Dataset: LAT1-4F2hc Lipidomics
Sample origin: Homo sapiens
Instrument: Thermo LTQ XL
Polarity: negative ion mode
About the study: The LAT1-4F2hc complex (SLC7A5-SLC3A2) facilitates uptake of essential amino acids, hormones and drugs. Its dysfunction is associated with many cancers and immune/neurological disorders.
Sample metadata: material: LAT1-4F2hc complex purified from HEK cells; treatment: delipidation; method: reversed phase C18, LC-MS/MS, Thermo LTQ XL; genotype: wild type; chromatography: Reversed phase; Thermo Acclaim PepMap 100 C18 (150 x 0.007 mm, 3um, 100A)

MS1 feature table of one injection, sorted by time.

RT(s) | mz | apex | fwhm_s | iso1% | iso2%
2674 | 449.071 | 2.4e4 | 13 | - | -
2675 | 596.305 | 2.0e4 | 7 | - | -
2677 | 840.487 | 2.7e4 | 125 | - | -
2677 | 623.650 | 2.1e4 | 35 | - | -
2694 | 604.315 | 5.6e4 | 243 | - | -
2697 | 775.390 | 2.4e4 | 23 | - | -
2697 | 620.309 | 2.0e4 | 22 | - | -
2700 | 596.015 | 3.8e4 | 17 | - | -
2704 | 567.313 | 3.6e4 | 52 | - | -
2704 | 596.227 | 2.0e4 | 16 | - | -
2706 | 451.288 | 9.6e5 | 19 | - | -
2706 | 465.188 | 2.5e4 | 12 | - | -
2707 | 743.296 | 1.9e4 | 10 | - | -
2712 | 449.071 | 2.0e4 | 25 | - | -
2717 | 596.211 | 2.6e4 | 12 | - | -
2720 | 681.326 | 2.2e5 | 47 | 32 | -
2720 | 727.316 | 2.4e4 | 30 | - | -
2720 | 775.392 | 2.3e4 | 38 | - | -
2720 | 616.347 | 2.3e4 | 129 | - | -
2726 | 451.288 | 1.2e6 | 27 | 21 | -
2726 | 445.549 | 3.5e4 | 43 | - | -
2726 | 405.283 | 2.5e4 | 25 | - | -
2734 | 743.296 | 2.1e4 | 25 | - | -
2737 | 443.086 | 2.5e4 | 23 | - | -
2737 | 453.522 | 2.0e4 | 24 | - | -
2742 | 453.294 | 3.3e4 | 30 | - | -
2742 | 479.283 | 2.0e4 | 20 | - | -
2753 | 596.145 | 2.0e4 | 8 | - | -
2760 | 451.288 | 9.3e5 | 20 | 20 | -
2760 | 445.549 | 2.9e4 | 17 | - | -
2760 | 457.139 | 2.8e4 | 19 | - | -
2760 | 459.720 | 2.2e4 | 17 | - | -
2760 | 606.311 | 1.9e4 | 44 | - | -
2760 | 449.272 | 1.9e4 | 32 | - | -
2769 | 567.314 | 3.2e4 | 100 | - | -
2775 | 682.330 | 5.2e4 | 34 | - | -
2782 | 595.850 | 3.5e4 | 14 | - | -
2788 | 611.326 | 2.0e4 | 35 | - | -
2811 | 457.139 | 3.0e4 | 15 | - | -
2811 | 465.189 | 2.7e4 | 8 | - | -
2811 | 443.086 | 2.4e4 | 12 | - | -
2811 | 438.002 | 2.3e4 | 14 | - | -
2812 | 451.288 | 1.1e6 | 14 | 20 | -
2813 | 595.807 | 3.7e4 | 14 | - | -
2813 | 557.304 | 2.0e4 | 25 | - | -
2813 | 775.391 | 1.9e4 | 18 | - | -
2817 | 445.549 | 2.7e4 | 21 | - | -
2819 | 840.489 | 2.0e4 | 13 | - | -
2821 | 743.296 | 3.5e4 | 31 | - | -
2821 | 616.348 | 2.8e4 | 98 | - | -
2824 | 412.964 | 2.1e4 | 35 | - | -
2837 | 623.651 | 2.4e4 | 152 | - | -
2837 | 605.241 | 2.1e4 | 43 | - | -
2843 | 595.957 | 2.0e4 | 8 | - | -
2844 | 567.317 | 3.0e4 | 11 | - | -
2845 | 445.548 | 2.2e4 | 11 | - | -
2845 | 449.273 | 2.1e4 | 12 | - | -
2846 | 595.746 | 3.5e4 | 7 | - | -
2865 | 775.390 | 2.0e4 | 6 | - | -
2870 | 595.663 | 3.1e4 | 24 | - | -
2879 | 567.317 | 2.5e4 | 20 | - | -
2882 | 623.651 | 2.3e4 | 30 | - | -
2889 | 453.293 | 2.6e4 | 20 | - | -
2893 | 775.392 | 2.5e4 | 20 | - | -
2893 | 606.311 | 1.9e4 | 8 | - | -
2899 | 595.856 | 2.0e4 | 15 | - | -
2900 | 595.642 | 3.4e4 | 15 | - | -
2904 | 465.188 | 2.1e4 | 17 | - | -
2906 | 451.288 | 1.0e6 | 34 | - | -
2907 | 557.304 | 2.3e4 | 28 | - | -
2907 | 412.964 | 2.0e4 | 46 | - | -
2915 | 449.273 | 2.7e4 | 18 | - | -
2918 | 605.241 | 2.0e4 | 24 | - | -
2929 | 451.289 | 1.1e6 | 7 | - | -
2929 | 457.140 | 4.2e4 | 28 | - | -
2929 | 445.549 | 3.9e4 | 27 | - | -
2929 | 465.189 | 3.2e4 | 12 | - | -
2929 | 449.071 | 2.0e4 | 9 | - | -
2930 | 438.002 | 3.0e4 | 13 | - | -
2930 | 453.294 | 2.5e4 | 27 | - | -
2936 | 452.291 | 2.9e5 | 7 | - | -
2937 | 743.297 | 2.2e4 | 15 | - | -
2938 | 595.551 | 3.5e4 | 8 | - | -
2942 | 605.240 | 1.9e4 | 29 | - | -
2945 | 611.325 | 2.5e4 | 12 | - | -
2959 | 451.289 | 1.0e6 | 21 | 20 | -
2959 | 457.140 | 3.6e4 | 26 | - | -
2959 | 445.549 | 3.1e4 | 20 | - | -
2962 | 595.501 | 3.0e4 | 12 | - | -
2965 | 567.312 | 2.9e4 | 47 | - | -
2965 | 453.294 | 2.1e4 | 16 | - | -
